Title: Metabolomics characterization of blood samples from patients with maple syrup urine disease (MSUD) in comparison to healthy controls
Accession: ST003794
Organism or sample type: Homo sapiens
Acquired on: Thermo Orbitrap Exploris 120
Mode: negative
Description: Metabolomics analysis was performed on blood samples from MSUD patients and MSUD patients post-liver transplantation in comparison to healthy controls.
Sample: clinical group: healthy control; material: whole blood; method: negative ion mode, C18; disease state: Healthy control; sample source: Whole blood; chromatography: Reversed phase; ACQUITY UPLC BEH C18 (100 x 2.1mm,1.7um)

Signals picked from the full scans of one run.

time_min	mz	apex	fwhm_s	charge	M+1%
0.49	486.834	5.6e5	1	-	-
0.49	198.976	5.5e5	1	-	-
0.49	213.086	5.3e5	1	-	-
0.49	470.859	5.3e5	1	-	-
0.49	484.836	5.0e5	1	-	-
0.49	306.853	4.9e5	1	-	-
0.49	372.843	4.9e5	1	-	-
0.49	404.830	4.7e5	1	-	-
0.49	356.869	4.6e5	1	-	-
0.49	124.007	4.4e5	2	-	-
0.49	364.940	4.2e5	1	-	-
0.49	300.908	4.1e5	1	-	-
0.49	426.940	4.0e5	2	-	-
0.49	280.979	3.9e5	1	-	-
0.49	568.837	3.9e5	1	-	-
0.49	566.839	3.9e5	1	-	-
0.49	200.934	3.7e5	1	-	-
0.49	470.820	3.7e5	1	-	-
0.49	410.965	3.6e5	1	-	-
0.49	290.840	3.5e5	1	-	-
0.49	450.945	3.4e5	1	-	-
0.49	452.888	3.2e5	1	-	-
0.49	388.818	3.2e5	1	-	-
0.49	454.847	3.1e5	1	-	-
0.49	382.872	3.0e5	2	-	-
0.49	284.895	2.7e5	2	-	-
0.49	554.821	2.6e5	1	-	-
0.49	380.953	2.5e5	1	-	-
0.49	266.963	2.3e5	1	-	-
0.49	466.962	2.3e5	2	-	-
0.49	390.815	2.2e5	1	-	-
0.49	565.048	2.0e5	2	-	-
0.49	502.808	2.0e5	2	-	-
0.49	516.973	7.6e5	1	-	-
0.49	598.954	7.6e5	1	-	-
0.49	308.940	7.5e5	1	-	-
0.49	478.891	7.4e5	1	-	-
0.49	314.885	7.4e5	1	-	-
0.49	590.884	7.3e5	1	-	-
0.49	510.878	6.5e5	1	-	-
0.49	494.865	6.3e5	1	-	-
0.49	292.966	6.2e5	1	-	-
0.49	354.943	6.1e5	1	-	-
0.49	330.898	6.1e5	1	-	-
0.49	406.917	6.0e5	1	-	-
0.49	494.904	6.0e5	1	-	-
0.49	156.028	5.9e5	1	-	-
0.49	390.943	5.9e5	1	-	-
0.49	532.947	5.8e5	1	-	-
0.49	600.913	5.6e5	1	-	-
0.49	398.885	5.5e5	1	-	-
0.49	606.858	5.5e5	1	-	-
0.49	576.868	5.3e5	1	-	-
0.49	381.006	4.7e5	1	-	-
0.49	428.875	4.7e5	1	-	-
0.49	524.855	4.5e5	1	-	-
0.49	506.945	4.4e5	1	-	-
0.49	496.862	4.4e5	1	-	-
0.49	422.930	4.1e5	1	-	-
0.49	382.911	4.1e5	1	-	-
0.49	340.927	4.1e5	1	-	-
0.49	592.842	4.1e5	1	-	-
0.49	324.914	3.9e5	1	-	-
0.49	534.923	3.7e5	1	-	-
0.49	478.983	3.7e5	1	-	-
0.49	480.889	3.6e5	1	-	-
0.49	316.882	3.5e5	1	-	-
0.49	592.881	3.4e5	1	-	-
0.49	438.904	3.3e5	1	-	-
0.49	324.954	3.3e5	1	-	-
0.49	578.865	3.2e5	1	-	-
0.49	210.963	3.1e5	1	-	-
0.49	480.849	3.1e5	1	-	-
0.49	510.838	2.9e5	1	-	-
0.49	594.840	2.6e5	1	-	-
0.49	464.875	2.4e5	1	-	-
0.49	365.032	2.1e5	1	-	-
0.49	148.980	2.1e5	2	-	-
0.49	422.891	1.9e5	1	-	-
0.49	232.921	1.3e5	2	-	-
0.50	299.002	7.0e5	1	-	-
0.50	146.983	6.7e5	2	-	-
0.50	162.957	6.6e5	1	-	-
0.50	240.952	6.4e5	2	-	-
0.50	213.049	6.3e5	1	-	-
0.50	186.017	5.6e5	1	-	-
0.50	253.031	4.7e5	1	-	-
0.50	203.020	4.6e5	1	-	-
0.50	229.023	4.4e5	1	-	-
0.50	452.920	4.2e5	1	-	-
0.50	214.049	4.1e5	1	-	-
0.50	218.994	4.0e5	1	-	-
0.50	202.012	3.1e5	2	-	-
0.50	160.038	2.8e5	19	-	-
0.50	382.956	2.3e5	1	-	-
0.50	231.036	2.2e5	1	-	-
0.50	130.958	2.1e5	1	-	-
0.50	66.010	2.1e5	29	-	-
0.50	256.966	2.0e5	2	-	-
0.50	220.992	1.5e5	1	-	-
0.50	316.060	6.0e5	1	-	-
0.50	216.028	5.2e5	1	-	-
0.50	673.080	1.8e5	1	-	-
0.50	176.010	1.4e5	1	-	-
0.50	121.016	1.4e5	27	-	-
0.51	324.047	6.6e5	1	-	-
0.51	306.067	6.2e5	1	-	-
0.51	435.031	6.1e5	1	-	-
0.51	177.040	5.6e5	2	-	-
0.51	693.064	5.0e5	1	-	-
0.51	655.109	4.0e5	1	-	-
0.51	230.923	4.0e5	2	-	-
0.51	323.039	3.5e5	1	-	-
0.51	689.053	3.3e5	1	-	-
0.51	606.074	2.7e5	1	-	-
0.51	125.024	2.6e5	1	-	-
0.51	268.104	2.5e5	1	-	-
0.51	75.009	2.2e5	2	-	-
0.51	191.983	1.6e5	1	-	-
0.51	261.059	1.5e5	1	-	-
0.51	147.019	9.1e4	3	-	-
0.51	174.088	5.9e5	1	-	-
0.51	359.120	5.6e5	1	-	-
0.51	277.033	3.9e5	1	-	-
0.51	342.000	3.1e5	1	-	-
0.51	85.029	3.1e5	1	-	-
0.51	131.083	3.0e5	3	-	-
0.51	410.987	2.3e5	1	-	-
0.51	566.020	2.1e5	1	-	-
0.51	325.162	1.6e5	1	-	-
0.51	73.029	1.6e5	4	-	-
0.51	220.119	1.5e5	1	-	-
0.51	110.900	7.5e4	1	-	-
0.51	285.990	4.0e5	1	-	-
0.51	367.105	2.0e5	1	-	-
0.51	287.052	1.4e5	1	-	-
0.51	277.074	1.3e5	1	-	-
0.51	345.003	1.2e5	1	-	-
0.51	284.099	1.1e5	1	-	-
0.52	102.056	4.2e5	1	-	-
0.52	133.051	2.3e5	1	-	-
0.52	164.039	2.1e5	1	-	-
0.52	127.051	1.8e5	2	-	-
0.52	227.995	1.7e5	1	-	-
0.52	184.986	1.6e5	2	-	-
0.52	208.119	1.3e5	1	-	-
0.52	429.011	1.2e5	1	-	-
0.52	313.114	8.4e4	2	-	-
0.53	458.928	7.6e5	1	-	-
0.53	442.954	7.4e5	1	-	-
0.53	404.999	7.2e5	1	-	-
0.53	422.970	4.8e5	1	-	-
0.53	460.926	3.6e5	1	-	-
0.53	429.058	3.5e5	1	-	-
0.53	212.021	2.9e5	1	-	-
0.53	621.929	2.6e5	1	-	-
0.53	581.900	2.2e5	2	-	-
0.53	236.065	2.1e5	2	-	-
0.53	232.083	1.7e5	1	-	-
0.53	147.959	1.6e5	13	-	-
0.53	659.886	1.5e5	1	-	-
0.53	191.020	1.1e5	1	-	-
0.53	118.016	7.5e4	2	-	-
0.53	527.971	7.2e5	2	-	-
0.53	228.039	6.5e5	1	-	-
0.53	742.068	5.8e5	1	-	-
0.53	212.065	5.5e5	1	-	-
0.53	189.041	5.3e5	2	-	-
0.53	348.037	4.9e5	1	-	-
0.53	203.995	4.7e5	1	-	-
0.53	588.075	3.9e5	1	-	-
0.53	188.021	3.9e5	1	-	-
0.53	214.024	3.6e5	1	-	-
0.53	281.448	3.5e5	2	-	-
0.53	565.926	2.8e5	1	-	-
0.53	198.050	2.8e5	1	-	-
0.53	429.030	2.6e5	1	-	-
0.53	377.086	2.5e5	1	-	-
0.53	182.043	2.2e5	1	-	-
0.53	78.958	1.4e5	2	-	-
0.53	561.908	1.2e5	1	-	-
0.53	617.877	9.9e4	2	-	-
0.54	286.478	7.5e5	1	-	-
0.54	288.120	6.5e5	1	-	-
0.54	596.020	6.4e5	1	-	-
0.54	401.991	5.9e5	1	-	-
0.54	264.474	5.9e5	1	-	-
0.54	212.033	5.8e5	1	-	-
0.54	418.112	5.7e5	1	-	-
0.54	609.961	5.4e5	1	-	-
0.54	172.994	5.3e5	2	-	-
0.54	228.081	4.6e5	1	-	-
0.54	196.059	4.0e5	1	-	-
0.54	235.974	3.6e5	2	-	-
0.54	580.047	3.5e5	1	-	-
0.54	222.135	3.3e5	2	-	-
0.54	159.939	3.1e5	2	-	-
0.54	272.089	3.0e5	1	-	-
0.54	198.017	2.1e5	1	-	-
0.54	187.989	1.8e5	1	-	-
0.54	601.890	1.6e5	1	-	-
0.54	134.047	1.6e5	2	-	-
0.54	156.945	1.5e5	1	-	-
0.54	573.963	1.2e5	1	-	-
0.54	723.912	8.7e4	2	-	-
0.54	209.067	7.1e5	2	-	-
0.54	168.078	6.5e5	1	-	-
0.54	163.061	5.8e5	2	-	-
0.54	188.011	4.8e5	1	-	-
0.54	499.955	4.8e5	1	-	-
0.54	260.072	4.2e5	2	-	-
0.54	269.013	4.0e5	2	-	-
0.54	284.987	3.9e5	1	-	-
0.54	130.051	3.5e5	1	-	-
0.54	197.022	3.4e5	1	-	-
0.54	483.980	3.1e5	1	-	-
0.54	202.038	2.9e5	1	-	-
0.54	521.937	2.8e5	1	-	-
0.54	162.965	2.7e5	1	-	-
0.54	274.958	2.3e5	2	-	-
0.54	152.937	2.3e5	2	-	-
0.54	258.984	2.2e5	2	-	-
0.54	396.980	2.0e5	3	-	-
0.54	381.006	2.0e5	2	-	-
0.54	154.934	1.9e5	2	-	-
0.54	545.981	1.9e5	1	-	-
0.54	224.056	1.7e5	1	-	-
0.54	173.093	1.6e5	1	-	-
0.54	222.098	1.5e5	2	-	-
0.54	213.017	1.5e5	2	-	-
0.54	365.032	1.4e5	2	-	-
0.54	382.964	9.9e4	2	-	-
0.55	267.109	3.6e5	1	-	-
0.55	217.003	3.1e5	8	-	-
0.55	202.987	1.2e5	7	-	-
0.55	145.051	1.1e5	1	-	-
0.55	243.062	5.3e5	2	-	-
0.55	220.083	2.9e5	3	-	-
0.55	184.098	2.5e5	1	-	-
0.55	279.039	2.4e5	2	-	-
0.55	185.043	2.1e5	3	-	-
0.55	221.067	1.6e5	4	-	-
0.55	146.065	7.2e4	2	-	-
0.56	280.140	5.1e5	1	-	-
0.56	190.004	4.2e5	2	-	-
0.56	184.059	3.6e5	2	-	-
0.56	215.054	3.1e5	2	-	-
0.56	200.033	3.0e5	2	-	-
0.56	157.012	1.9e5	3	-	-
0.56	156.987	1.6e5	2	-	-
0.56	264.028	1.6e5	2	-	-
0.56	203.020	1.4e5	5	-	-
0.56	256.767	1.4e5	4	-	-
0.56	176.027	1.3e5	2	-	-
0.56	433.012	1.3e5	3	-	-
0.56	251.077	1.3e5	2	-	-
0.56	356.869	9.4e4	5	-	-
0.56	213.049	9.2e4	6	-	-
0.56	156.028	6.9e4	2	-	-
0.56	406.917	6.5e4	3	-	-
0.56	118.051	6.6e5	5	-	-
0.56	171.028	5.8e5	5	-	-
0.56	120.032	4.9e5	16	-	-
0.56	335.035	4.9e5	3	-	-
0.56	174.030	4.3e5	2	-	-
0.56	224.978	3.7e5	5	-	-
0.56	278.044	3.2e5	2	-	-
0.56	228.085	3.2e5	2	-	-
0.56	271.092	3.1e5	4	-	-
0.56	253.999	2.8e5	2	-	-
0.56	298.911	2.7e5	4	-	-
0.56	268.104	2.2e5	2	-	-
0.56	424.941	2.2e5	2	-	-
0.56	162.957	1.8e5	4	-	-
0.56	333.094	1.8e5	2	-	-
0.56	370.885	1.6e5	4	-	-
0.56	262.070	1.6e5	2	-	-
0.56	354.994	1.5e5	2	-	-
0.56	230.923	1.5e5	3	-	-
0.56	240.793	1.4e5	4	-	-
0.56	156.995	1.4e5	6	-	-
0.56	483.934	1.4e5	3	-	-
0.56	412.862	1.4e5	4	-	-
0.56	300.908	1.3e5	3	-	-
0.56	362.815	1.3e5	4	-	-
0.56	238.025	1.3e5	2	-	-
0.56	192.001	1.3e5	2	-	-
0.56	426.939	1.2e5	3	-	-
0.56	282.809	1.2e5	5	-	-
0.56	445.913	1.1e5	4	-	-
0.56	213.086	1.0e5	2	-	-
0.56	380.786	9.9e4	3	-	-
0.56	170.043	9.8e4	4	-	-
0.56	168.858	9.6e4	6	-	-
0.56	374.841	9.5e4	4	-	-
0.56	436.946	8.9e4	3	-	-
0.56	486.833	8.8e4	4	-	-
0.56	316.882	8.6e4	4	-	-
0.56	148.044	5.3e5	2	-	-
0.56	143.035	5.2e5	5	-	-
0.56	315.051	4.2e5	4	-	-
0.56	104.035	4.2e5	5	-	-
0.56	328.901	3.9e5	4	-	-
0.56	197.068	3.6e5	2	-	-
0.56	410.904	3.5e5	4	-	-
0.56	360.130	3.5e5	2	-	-
0.56	96.960	2.6e5	4	-	-
0.56	218.103	2.2e5	2	-	-
0.56	294.120	2.2e5	4	-	-
0.56	376.945	2.0e5	3	-	-
0.56	170.902	2.0e5	4	-	-
0.56	166.975	1.8e5	4	-	-
0.56	426.877	1.7e5	3	-	-
0.56	306.853	1.7e5	4	-	-
0.56	311.146	1.4e5	3	-	-
0.56	354.943	1.3e5	5	-	-
0.56	172.986	1.2e5	4	-	-
0.56	436.906	1.2e5	4	-	-
0.56	244.788	1.1e5	3	-	-
0.56	398.885	1.1e5	4	-	-
0.56	404.830	9.3e4	3	-	-
0.56	260.762	9.0e4	4	-	-
0.56	494.865	8.3e4	1	-	-
0.56	387.955	8.0e4	4	-	-
0.56	358.867	7.8e4	4	-	-
0.56	427.942	7.8e4	3	-	-
0.56	472.818	7.7e4	2	-	-
0.56	342.765	7.3e4	3	-	-
0.56	75.009	7.0e4	1	-	-
0.57	328.107	5.6e5	2	1	33
0.57	366.986	5.6e5	3	-	-
0.57	117.056	5.5e5	4	-	-
0.57	286.934	4.9e5	4	-	-
0.57	338.989	4.8e5	4	-	-
0.57	288.882	3.0e5	4	-	-
0.57	443.915	2.2e5	5	-	-
0.57	412.901	2.0e5	4	-	-
0.57	271.103	1.9e5	3	-	-
0.57	325.162	1.8e5	2	-	-
0.57	408.967	1.7e5	3	-	-
0.57	300.749	1.6e5	4	-	-
0.57	184.832	1.6e5	4	-	-
0.57	372.882	1.6e5	3	-	-
0.57	450.922	1.6e5	5	-	-
0.57	156.987	1.6e5	8	-	-
0.57	348.998	1.6e5	3	-	-
0.57	292.966	1.4e5	4	-	-
0.57	272.908	1.3e5	4	-	-
0.57	280.812	1.3e5	4	-	-
0.57	687.057	1.3e5	2	-	-
0.57	372.843	1.3e5	4	-	-
0.57	184.986	1.3e5	4	-	-
0.57	448.988	1.3e5	3	-	-
0.57	274.905	1.3e5	4	-	-
0.57	308.940	1.2e5	3	-	-
0.57	360.971	1.2e5	3	-	-
0.57	217.012	1.2e5	3	-	-
0.57	398.822	1.2e5	3	-	-
0.57	229.058	1.2e5	2	-	-
0.57	484.836	1.1e5	3	-	-
0.57	410.965	1.1e5	2	-	-
0.57	650.104	1.0e5	2	-	-
0.57	156.994	9.8e4	6	-	-
0.57	72.017	9.6e4	5	-	-
0.57	470.821	9.6e4	2	-	-
0.57	461.887	9.2e4	4	-	-
0.57	226.816	9.2e4	4	-	-
0.57	354.911	9.1e4	4	-	-
0.57	230.047	9.0e4	1	-	-
0.57	346.841	8.6e4	5	-	-
0.57	255.996	8.5e4	1	-	-
0.57	125.024	8.4e4	6	-	-
0.57	172.899	7.9e4	2	-	-
0.57	276.864	7.5e4	5	-	-
0.57	246.021	7.3e4	2	-	-
0.57	201.038	7.2e5	3	-	-
0.57	312.927	4.6e5	5	-	-
0.57	305.023	4.5e5	4	-	-
0.57	418.974	3.6e5	4	-	-
0.57	146.983	3.0e5	4	-	-
0.57	78.959	2.6e5	3	-	-
0.57	386.859	2.6e5	4	-	-
0.57	316.723	2.4e5	5	-	-
0.57	131.944	1.9e5	6	-	-
0.57	384.959	1.9e5	2	-	-
0.57	304.856	1.7e5	5	-	-
0.57	380.914	1.7e5	5	-	-
0.57	324.890	1.7e5	5	-	-
0.57	340.864	1.7e5	4	-	-
0.57	227.065	1.6e5	5	-	-
0.57	402.833	1.4e5	4	-	-
0.57	360.866	1.4e5	4	-	-
0.57	298.950	1.4e5	3	-	-
0.57	259.022	1.4e5	5	-	-
0.57	516.951	1.4e5	3	-	-
0.57	492.907	1.4e5	3	-	-
0.57	368.985	1.3e5	3	-	-
0.57	198.976	1.3e5	5	-	-
0.57	166.861	1.2e5	4	-	-
0.57	290.840	1.2e5	4	-	-
